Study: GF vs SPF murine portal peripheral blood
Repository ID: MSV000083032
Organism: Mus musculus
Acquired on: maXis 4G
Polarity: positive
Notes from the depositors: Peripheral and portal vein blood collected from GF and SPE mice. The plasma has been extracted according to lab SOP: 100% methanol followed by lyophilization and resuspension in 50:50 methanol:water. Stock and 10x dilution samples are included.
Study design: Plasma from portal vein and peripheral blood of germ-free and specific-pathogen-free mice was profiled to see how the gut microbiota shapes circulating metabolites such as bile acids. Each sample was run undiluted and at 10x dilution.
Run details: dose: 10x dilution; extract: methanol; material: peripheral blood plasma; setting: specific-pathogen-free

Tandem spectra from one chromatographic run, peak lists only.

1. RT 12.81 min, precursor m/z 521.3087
TOP [over 60%] | 521.3096
LOW [up to 5%] | 518.2718, 519.2719, 347.1428, 299.0629, 519.2310, 220.1042, 347.2112, 519.3629, 409.1822, 103.0382, 155.0299, 179.0734, 192.0331, 338.1980, 104.1080, 187.0967, 225.0421, 137.0581, 148.0026, 157.0826, 168.0551, 331.1535, 101.0724, 223.0755, 264.2689, 335.1798, 141.9850

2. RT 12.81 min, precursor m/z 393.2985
TOP [over 60%] | 393.2950
MID [5 to 25%] | 382.7453, 391.2099, 115.0786, 391.2555, 184.8885, 227.1993, 195.0985, 168.0639, 244.8533, 251.0292, 316.9237, 99.0830, 156.0707, 215.0790, 225.0428, 350.0340, 391.1657, 185.0131, 265.2751
LOW [up to 5%] | 257.0813, 210.0289, 235.0909, 123.0825, 151.1504, 191.0696, 205.1023, 335.1760

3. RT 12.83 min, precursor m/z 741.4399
TOP [over 60%] | 741.4418
HIGH [25 to 60%] | 184.0745
MID [5 to 25%] | 598.4973, 185.0792, 125.0037, 299.0679, 597.4878
LOW [up to 5%] | 149.0423, 271.1192, 359.0263, 739.5146, 506.3739, 123.1159, 282.0509, 283.0436, 737.5688, 227.0885, 197.1210, 221.1198, 281.0482, 471.1502, 215.1478, 366.9617, 737.5051, 287.2099, 423.0871, 205.1267, 271.2621

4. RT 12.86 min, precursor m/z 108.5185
TOP [over 60%] | 106.0163, 88.0059, 89.0113
HIGH [25 to 60%] | 79.0014, 98.0134, 80.9417, 97.0104, 97.9741
MID [5 to 25%] | 86.8650

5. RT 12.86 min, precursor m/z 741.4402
TOP [over 60%] | 741.4362, 184.0744
MID [5 to 25%] | 299.0644, 86.0977, 125.0003, 738.4996, 415.0236, 219.1350, 186.0779, 240.9847, 597.5110, 505.1023, 739.3853
LOW [up to 5%] | 359.0276, 397.1846, 506.3537, 598.4925, 204.9770, 355.0723, 739.4752, 83.0874, 233.1216, 397.2190, 251.1212, 602.3528, 215.0143, 295.1404, 321.2799

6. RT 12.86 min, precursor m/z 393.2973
TOP [over 60%] | 393.2993
MID [5 to 25%] | 134.0963, 221.0862, 391.1952, 184.0777, 322.2534, 377.1629, 177.1165, 175.1017, 123.0817, 261.0650, 252.1746, 97.0656, 113.0600, 224.0671, 262.2513, 140.0738, 305.1653, 323.2591, 224.0997, 260.0284, 301.0625, 227.0295, 331.8477, 347.1177, 115.9622, 209.0912, 337.7950

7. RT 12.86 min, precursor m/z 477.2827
TOP [over 60%] | 477.2836
HIGH [25 to 60%] | 475.4035
MID [5 to 25%] | 307.1139, 419.2369, 254.0407, 225.0305, 475.3685, 365.1664, 475.2433, 291.1593, 432.6885, 107.0845, 121.0166, 474.2572, 253.1420, 257.0385, 389.2683, 453.8232
LOW [up to 5%] | 163.0616, 464.3466, 189.0423, 353.2783, 423.1818, 437.1318, 469.2312, 200.0721, 279.1594, 86.0983

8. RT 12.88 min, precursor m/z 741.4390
TOP [over 60%] | 741.4395, 184.0740
MID [5 to 25%] | 599.5027, 597.4933, 185.0731, 221.0825, 355.0719, 125.0030, 739.6467, 181.0890, 225.0444, 600.4984, 239.1004, 360.0370, 737.5766, 225.0763, 429.0855, 738.5941, 300.0646
LOW [up to 5%] | 271.1529, 115.0772, 181.0534, 191.1793, 271.2079, 189.1243, 433.8575, 603.5194, 621.3261

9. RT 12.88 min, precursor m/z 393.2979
TOP [over 60%] | 393.2986
MID [5 to 25%] | 331.1762, 322.2533, 391.2045, 191.0658, 134.0965, 281.0121, 137.0988, 150.9881, 365.2279, 135.0986
LOW [up to 5%] | 89.0610, 237.1407, 382.7499, 181.0891, 213.0267, 81.0712, 377.1328, 363.1590, 117.9619, 277.1765, 333.1343, 208.0366, 333.1628, 334.2796, 373.2399, 149.0289, 177.1309

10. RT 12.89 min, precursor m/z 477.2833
TOP [over 60%] | 477.2839
MID [5 to 25%] | 475.4056, 282.2713, 307.1155, 363.1789, 474.3174
LOW [up to 5%] | 153.0058, 181.0440, 243.2383, 211.1010, 428.4394, 168.9981, 319.1889, 225.1314, 235.1387, 322.1906, 165.0919, 199.0706, 215.0223, 170.9957, 200.8591, 113.0584, 139.0032, 192.0783, 119.9992, 475.2310, 416.9678, 97.0651

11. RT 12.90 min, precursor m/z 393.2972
TOP [over 60%] | 393.2974
MID [5 to 25%] | 391.2033, 149.0218, 136.0542, 193.0878, 149.0898
LOW [up to 5%] | 269.0251, 347.1369, 208.0023, 307.1631, 166.0808, 391.2369, 225.0875, 231.1012, 301.1720, 147.0082, 182.9929, 200.0296, 221.0420, 290.1077, 323.2644, 355.9310, 226.0744, 283.0287, 335.1840, 83.0862, 86.0960, 226.9856

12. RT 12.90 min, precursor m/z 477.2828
TOP [over 60%] | 477.2837
MID [5 to 25%] | 475.4037, 197.0796, 365.1628, 239.0889, 390.3029, 252.0590, 121.0143
LOW [up to 5%] | 226.9118, 310.1396, 403.2006, 123.0399, 449.2259, 432.7511, 475.2198, 211.0931, 431.2593, 434.2950, 474.4389, 174.0589, 223.1177, 372.2119, 210.1162, 351.1778, 99.1142, 354.2729, 363.1700, 190.8986

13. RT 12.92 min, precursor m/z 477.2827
TOP [over 60%] | 477.2866
MID [5 to 25%] | 153.0089, 475.3326, 475.4195, 459.1624, 475.3961, 137.0140, 171.9956, 253.0390, 173.0052, 179.0030, 475.3036
LOW [up to 5%] | 270.7558, 87.0436, 226.2190, 333.1991, 449.1382, 217.0168, 307.1037, 365.1626, 166.0611, 124.9983, 317.1950, 345.1476, 149.0914, 251.1065, 308.1136, 309.1342

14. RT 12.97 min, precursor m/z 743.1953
TOP [over 60%] | 299.0628, 741.4424
HIGH [25 to 60%] | 184.0747, 149.0456, 503.1061, 599.5029, 359.0285, 300.0612, 281.0529
MID [5 to 25%] | 429.0875, 355.0707, 239.0953, 147.0650, 301.0593, 415.0356, 430.0861, 504.1069, 167.0566, 221.0853, 344.9769, 285.0106, 360.0287, 341.0238, 225.0412, 226.0440, 266.9984, 324.9889, 416.0330

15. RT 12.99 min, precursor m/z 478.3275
TOP [over 60%] | 478.3211
HIGH [25 to 60%] | 80.9486, 419.1081
MID [5 to 25%] | 86.0990, 171.0180, 283.8005, 334.9664, 361.2090, 381.7802, 246.9397, 392.1588, 430.2231, 475.3940, 249.1874, 303.2194, 140.0445, 386.3065, 435.1358, 224.0953, 244.9045, 450.7070, 167.9937, 242.8220, 289.1482, 309.1647, 368.1787, 155.0720, 163.0183

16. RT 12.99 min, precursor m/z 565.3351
TOP [over 60%] | 565.3341
MID [5 to 25%] | 282.2778, 310.3089, 563.2719, 563.3627, 109.0640, 212.0939
LOW [up to 5%] | 283.2780, 299.3034, 562.8483, 80.9486, 327.3229, 492.1784, 311.3098, 563.3054, 115.9651, 181.0816, 563.0540, 563.4890, 277.1812, 299.3550, 192.1149, 383.1506, 403.7523, 283.1223, 304.1509, 324.1141, 223.0710

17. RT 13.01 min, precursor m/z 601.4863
TOP [over 60%] | 601.4830
HIGH [25 to 60%] | 179.0028, 194.9984, 197.0110, 229.0023, 164.9856, 213.0094
MID [5 to 25%] | 180.9835, 195.9957, 196.9762, 210.9938, 299.0767, 180.0041, 247.0143, 214.9853, 165.9823, 184.0730, 199.0060, 284.8412, 337.1399, 184.8811, 201.9858, 229.9991, 264.0660
LOW [up to 5%] | 501.0424, 599.3149, 227.0283, 90.9754

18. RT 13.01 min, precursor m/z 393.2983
TOP [over 60%] | 393.2997
MID [5 to 25%] | 80.9486, 379.3143, 305.1362, 157.0134
LOW [up to 5%] | 143.0078, 287.1526, 113.0636, 300.9114, 378.2187, 90.9783, 115.0859, 349.1142, 121.0978, 173.0130, 207.1018, 280.0206, 323.2290, 364.7464, 391.7718, 155.1098, 179.0745, 215.0364, 263.0384, 145.0461, 150.0247, 313.0326, 319.9607

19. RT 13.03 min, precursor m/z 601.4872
TOP [over 60%] | 601.4902
HIGH [25 to 60%] | 179.0008, 213.0049, 210.9910, 194.9958, 214.9870
MID [5 to 25%] | 228.9990, 164.9854, 197.0089, 599.3038, 180.9831, 198.9903, 165.9829, 230.0033, 267.0857, 195.9977, 180.0072, 230.9984, 543.4753, 249.1148, 193.0865, 204.1798, 253.1374, 133.0828, 245.0568, 421.7629, 446.2040, 574.8474

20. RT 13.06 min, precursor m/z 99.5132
TOP [over 60%] | 97.0108
HIGH [25 to 60%] | 88.0056, 98.0079
MID [5 to 25%] | 89.0020, 83.9985, 78.9989, 79.9978
LOW [up to 5%] | 78.9863, 96.8672, 94.9431

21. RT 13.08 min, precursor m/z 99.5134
TOP [over 60%] | 97.0111
HIGH [25 to 60%] | 88.0055, 98.0074
MID [5 to 25%] | 78.9991, 89.0041, 82.0697
LOW [up to 5%] | 80.0871, 78.9115, 79.9969, 94.0014, 93.0012

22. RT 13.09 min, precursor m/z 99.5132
TOP [over 60%] | 97.0102, 88.0051
HIGH [25 to 60%] | 98.0078
MID [5 to 25%] | 89.0029, 79.0007
LOW [up to 5%] | 93.0027

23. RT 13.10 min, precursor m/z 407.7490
TOP [over 60%] | 337.1662
HIGH [25 to 60%] | 339.1670, 184.0723, 203.0279, 125.0003, 338.1695, 143.0031, 171.0335, 163.0102
MID [5 to 25%] | 239.0564, 181.0303, 157.0208, 335.1504, 240.0467, 357.1953, 407.7519, 316.2083, 174.9916, 86.1000, 170.9994, 340.1656, 387.7243, 169.0050, 189.0067, 240.0982, 199.0088, 151.9853, 334.1492

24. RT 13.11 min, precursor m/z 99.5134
TOP [over 60%] | 97.0104
HIGH [25 to 60%] | 88.0050, 98.0086, 89.0032
MID [5 to 25%] | 78.9994, 79.9978
LOW [up to 5%] | 83.9976

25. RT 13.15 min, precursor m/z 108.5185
TOP [over 60%] | 98.0147
HIGH [25 to 60%] | 97.0099, 106.0148
MID [5 to 25%] | 107.0117, 87.0058, 78.9995, 97.9152, 79.9962, 88.0023, 89.1063, 98.9527, 80.9432
LOW [up to 5%] | 80.9270

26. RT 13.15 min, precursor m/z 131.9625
TOP [over 60%] | 121.9666
MID [5 to 25%] | 131.9625, 97.0103, 103.9565, 88.0051, 116.9713, 111.0209, 98.0048
LOW [up to 5%] | 109.0202, 100.0144, 122.9693, 110.0188, 123.9640

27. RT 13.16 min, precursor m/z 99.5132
TOP [over 60%] | 97.0107
HIGH [25 to 60%] | 88.0058, 98.0080
MID [5 to 25%] | 89.0032, 78.9999
LOW [up to 5%] | 79.9970

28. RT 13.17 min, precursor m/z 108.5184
TOP [over 60%] | 98.0149
HIGH [25 to 60%] | 97.0098, 107.0139, 88.0059, 106.0174
MID [5 to 25%] | 79.0001, 85.0080, 89.0030, 88.0475

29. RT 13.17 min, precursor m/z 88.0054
TOP [over 60%] | 88.0060
HIGH [25 to 60%] | 79.5252, 77.5001, 85.0085

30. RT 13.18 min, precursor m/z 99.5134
TOP [over 60%] | 97.0111
HIGH [25 to 60%] | 88.0057, 98.0085
MID [5 to 25%] | 89.0031, 78.9998
LOW [up to 5%] | 83.9992

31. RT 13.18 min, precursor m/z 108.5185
TOP [over 60%] | 98.0147, 97.0094
HIGH [25 to 60%] | 106.0143, 88.0051
MID [5 to 25%] | 98.9492, 107.0110, 90.1251, 94.0151, 89.0021, 92.9070, 98.9964

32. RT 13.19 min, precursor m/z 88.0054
TOP [over 60%] | 88.0056, 84.0032, 74.9975
HIGH [25 to 60%] | 75.9378

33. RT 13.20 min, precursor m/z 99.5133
TOP [over 60%] | 97.0108
HIGH [25 to 60%] | 88.0054, 98.0077
MID [5 to 25%] | 89.0038, 79.0005, 79.9976

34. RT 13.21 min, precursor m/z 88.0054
TOP [over 60%] | 85.0084, 88.0046
HIGH [25 to 60%] | 79.0001, 83.9976

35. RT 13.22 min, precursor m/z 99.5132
TOP [over 60%] | 97.0104
HIGH [25 to 60%] | 88.0051
MID [5 to 25%] | 98.0071, 89.0031, 79.0001, 79.9974

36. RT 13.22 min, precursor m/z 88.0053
TOP [over 60%] | 85.0089, 88.0054
HIGH [25 to 60%] | 74.9976, 84.0041

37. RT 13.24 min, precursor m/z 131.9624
TOP [over 60%] | 121.9666
HIGH [25 to 60%] | 97.0110
MID [5 to 25%] | 88.0048, 103.9559, 131.9630, 89.0036, 110.0178, 116.9715, 100.0151, 98.0088, 109.0198, 107.0140, 122.9634, 111.0215, 99.0064
LOW [up to 5%] | 106.0153, 115.9649, 78.9993, 117.9756, 82.9281, 117.9587, 123.9632, 117.9372

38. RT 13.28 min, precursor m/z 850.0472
TOP [over 60%] | 808.0038
HIGH [25 to 60%] | 809.0107, 850.0591
MID [5 to 25%] | 184.0727, 246.9191, 293.9796, 807.0339, 563.9633, 560.4879, 675.9896, 347.2580, 429.9508, 197.9668, 722.2939, 175.9851, 785.0263, 765.3123, 230.9280, 359.9458, 563.9046, 707.0587, 310.7692, 538.5203, 330.8987, 541.9800, 625.4934, 688.7062, 255.1207

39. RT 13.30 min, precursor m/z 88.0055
TOP [over 60%] | 78.0003, 86.0057, 88.0062, 85.0084
HIGH [25 to 60%] | 77.8779, 76.9326
MID [5 to 25%] | 82.9269

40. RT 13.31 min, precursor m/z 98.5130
TOP [over 60%] | 96.0105, 87.0053, 88.0051, 97.0111
HIGH [25 to 60%] | 79.0003
MID [5 to 25%] | 93.0030, 82.9979, 96.9522, 77.9999, 93.0464
LOW [up to 5%] | 91.0066, 95.0104, 84.0008

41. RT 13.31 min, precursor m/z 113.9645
TOP [over 60%] | 113.9652, 91.0018, 100.0064, 102.0089
HIGH [25 to 60%] | 92.0010, 90.9492, 99.0076
MID [5 to 25%] | 103.0106, 82.9948, 90.0018, 111.0182, 81.9961, 86.9933, 104.0075, 108.0146, 101.0075, 80.9946, 109.0112, 81.9809
LOW [up to 5%] | 108.9620, 106.9498

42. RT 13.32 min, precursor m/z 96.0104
TOP [over 60%] | 93.0002
HIGH [25 to 60%] | 85.0071, 94.0148
MID [5 to 25%] | 87.0036, 86.0071, 92.9810, 81.0354

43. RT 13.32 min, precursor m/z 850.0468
TOP [over 60%] | 808.0018
MID [5 to 25%] | 808.9979, 675.9851, 850.0385, 228.9088, 523.9510, 299.7673, 829.6851, 246.9264, 167.1495
LOW [up to 5%] | 208.9695, 220.8291, 372.2659, 749.2612, 146.0070, 586.5012, 809.0504, 346.2195, 481.0083, 846.6415, 320.9167, 680.6267, 188.9215, 759.4445, 248.9158, 681.5884, 423.7614, 144.9814

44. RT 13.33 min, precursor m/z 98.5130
TOP [over 60%] | 87.0049
HIGH [25 to 60%] | 97.0103, 96.0100
MID [5 to 25%] | 78.0003, 88.0038, 82.9975
LOW [up to 5%] | 79.0169, 88.0250, 78.9992, 90.9506

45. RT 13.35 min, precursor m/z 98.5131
TOP [over 60%] | 87.0050, 96.0104
HIGH [25 to 60%] | 88.0250, 97.0092, 88.0054, 78.0001
MID [5 to 25%] | 79.0202, 82.9979, 78.9998, 86.0087, 95.0129, 90.9498
LOW [up to 5%] | 88.0467, 80.0006, 82.0302, 90.9996

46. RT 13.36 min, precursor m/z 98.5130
TOP [over 60%] | 87.0046, 96.0106
HIGH [25 to 60%] | 97.0112
MID [5 to 25%] | 88.0056, 77.9999, 82.9979, 95.0140
LOW [up to 5%] | 89.0028, 89.9408, 78.9991

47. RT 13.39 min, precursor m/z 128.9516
TOP [over 60%] | 128.9516
MID [5 to 25%] | 118.9669, 88.9540, 88.0537, 105.0377, 87.0171, 117.9364, 90.0053, 119.0144, 88.0254, 119.9666, 118.0008, 126.0445, 110.9689, 101.0584, 108.9598, 106.0349, 88.9686, 95.0309, 98.9575, 105.9520, 122.0191, 86.9646, 96.9378, 104.9483, 81.0691, 96.9658
LOW [up to 5%] | 113.9610

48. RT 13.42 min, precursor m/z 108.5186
TOP [over 60%] | 87.0049, 96.0104
HIGH [25 to 60%] | 86.0078
MID [5 to 25%] | 78.0000, 82.9978, 95.0121, 77.0015
LOW [up to 5%] | 98.0150, 81.9991, 90.9481

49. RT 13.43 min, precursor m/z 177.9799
TOP [over 60%] | 131.0025, 149.0148
HIGH [25 to 60%] | 155.9767, 148.0903, 153.9375, 128.9543, 153.9663
MID [5 to 25%] | 167.0214, 147.0913, 140.9977, 118.0361, 151.9896, 155.9370, 114.0529, 154.9431, 107.0653, 97.9924, 135.0599, 176.0878, 84.9606, 85.9619, 94.9011, 132.0090, 119.9792, 133.0159, 155.9209, 160.9691, 163.9362

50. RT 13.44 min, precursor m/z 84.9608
TOP [over 60%] | 84.9609
MID [5 to 25%] | 75.0095

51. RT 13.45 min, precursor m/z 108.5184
TOP [over 60%] | 87.0049, 96.0105
MID [5 to 25%] | 86.0074, 95.0142, 77.9998, 82.9984, 105.0163, 106.0336, 98.0149
LOW [up to 5%] | 99.9489, 77.0024
